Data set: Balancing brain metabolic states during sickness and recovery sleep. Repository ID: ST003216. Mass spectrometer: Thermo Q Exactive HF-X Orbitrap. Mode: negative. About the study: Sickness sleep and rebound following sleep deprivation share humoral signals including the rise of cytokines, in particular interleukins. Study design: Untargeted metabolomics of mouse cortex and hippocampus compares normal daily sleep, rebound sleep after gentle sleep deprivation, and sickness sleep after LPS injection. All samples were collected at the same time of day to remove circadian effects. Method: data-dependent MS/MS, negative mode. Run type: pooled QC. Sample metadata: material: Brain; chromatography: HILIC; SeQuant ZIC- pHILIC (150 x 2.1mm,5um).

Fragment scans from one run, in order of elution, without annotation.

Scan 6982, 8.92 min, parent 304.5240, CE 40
Large: 233.0671 128.0349 97.0408 291.7094 271.9683 52.9421 52.0354.

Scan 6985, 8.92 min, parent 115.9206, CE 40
Large: 115.9207 99.9258. Small: 58.9958 98.0246.

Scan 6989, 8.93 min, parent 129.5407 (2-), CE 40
Large: 88.0403. Medium: 74.0247. Small: 86.0245 58.0293 78.7444 233.9585 144.0373 195.6099 150.7451 237.1840 141.6722 82.9419 75.4163 96.3393 85.3972 57.0343.

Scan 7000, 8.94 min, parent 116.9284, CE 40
Large: 100.9258. Small: 74.0247 101.9239 72.0091 98.0242 112.9046.

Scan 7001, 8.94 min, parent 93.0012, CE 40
Large: 74.9908 76.9876 93.0014 73.0115. Medium: 65.0397.

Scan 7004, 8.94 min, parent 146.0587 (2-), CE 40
Large: 102.0560 128.0354. Medium: 128.0547. Small: 129.0389 110.0440 74.0248 85.0490 126.0395 85.0295 75.0281 229.5426 84.0455 229.5209 197.0204 59.0138 58.0294 87.0277.

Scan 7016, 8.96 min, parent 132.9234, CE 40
Large: 115.9207. Medium: 100.9336. Small: 132.9237 115.0034 99.9257 71.0138 73.0294 107.0359 116.9204 124.1652.

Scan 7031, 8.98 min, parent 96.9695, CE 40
Large: 78.9588. Medium: 78.9666 96.9693. Small: 76.9699.

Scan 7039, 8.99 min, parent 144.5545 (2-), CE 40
Large: 127.0512. Medium: 128.0352 109.0406 84.0454 101.0719 74.0247. Small: 125.0356 58.0296 82.0298 99.0563 86.0247 72.0091 98.0247 67.0301 97.0406 107.0248 70.0297 142.0389.

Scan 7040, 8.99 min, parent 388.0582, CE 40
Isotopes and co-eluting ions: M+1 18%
Large: 306.0753 143.0462. Medium: 228.4269 123.1493 88.4141 55.0934 54.3215.

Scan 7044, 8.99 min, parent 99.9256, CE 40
Large: 99.9258. Small: 58.0296 82.9709.

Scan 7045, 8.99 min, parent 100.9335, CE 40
Large: 100.9334. Medium: 84.0457. Small: 57.0343 75.0252 55.9072.

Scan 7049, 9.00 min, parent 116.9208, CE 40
Large: 99.9257. Small: 100.9256 73.0294.

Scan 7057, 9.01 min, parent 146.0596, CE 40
Large: 102.0560 128.0352. Small: 129.0396 74.0246.

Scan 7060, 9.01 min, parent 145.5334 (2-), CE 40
Large: 102.0560 128.0353. Medium: 127.0513. Small: 109.0409 84.0452 74.0244 231.9369 82.0297 242.7156 61.2224 125.0352 155.2668 87.9619 212.9049 67.1471 60.0374.

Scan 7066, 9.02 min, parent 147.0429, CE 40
Large: 103.0594 129.0389. Medium: 102.0559. Small: 130.0396 87.0085 85.0295 127.0510 104.0604 128.0351 59.0135 109.0403 51.9038.

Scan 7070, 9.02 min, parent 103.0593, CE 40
Large: 103.0593. Small: 57.0342 59.0134 71.0501.

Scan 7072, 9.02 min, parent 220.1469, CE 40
Large: 220.1470. Medium: 205.1234. Small: 148.0529 55.0442 55.0468 198.9845 55.0363 55.0387.

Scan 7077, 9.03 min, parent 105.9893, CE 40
Large: 59.9963. Medium: 78.9590 105.9894. Small: 64.0224.

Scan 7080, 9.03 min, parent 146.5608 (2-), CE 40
Large: 102.0560 128.0352. Medium: 103.0593 129.0389. Small: 85.0292.

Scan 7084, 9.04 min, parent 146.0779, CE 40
Large: 102.0560 128.0352. Small: 85.0293.

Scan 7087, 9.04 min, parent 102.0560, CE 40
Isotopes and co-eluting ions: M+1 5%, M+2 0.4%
Large: 102.0560. Small: 95.9245.

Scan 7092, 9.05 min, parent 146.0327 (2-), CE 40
Large: 102.0560 128.0353. Small: 85.0295 231.8353 94.0120.

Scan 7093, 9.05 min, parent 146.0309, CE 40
Large: 102.0560 128.0353. Small: 129.0383.

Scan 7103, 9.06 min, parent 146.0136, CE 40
Large: 102.0560 128.0352.

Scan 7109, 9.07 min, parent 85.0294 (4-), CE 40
Large: 85.0294. Small: 57.0344 55.0187 230.1641 61.3169 50.3011 51.0723 81.3258 78.9288.

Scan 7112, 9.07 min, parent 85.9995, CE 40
Large: 85.9995. Small: 61.9762.

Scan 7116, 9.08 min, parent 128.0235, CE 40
Large: 82.0295 84.0452. Medium: 119.0995.

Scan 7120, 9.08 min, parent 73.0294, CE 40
Large: 73.0294. Small: 71.0140.

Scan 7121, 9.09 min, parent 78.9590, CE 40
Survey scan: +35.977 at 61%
Large: 78.9590. Small: 78.9189.
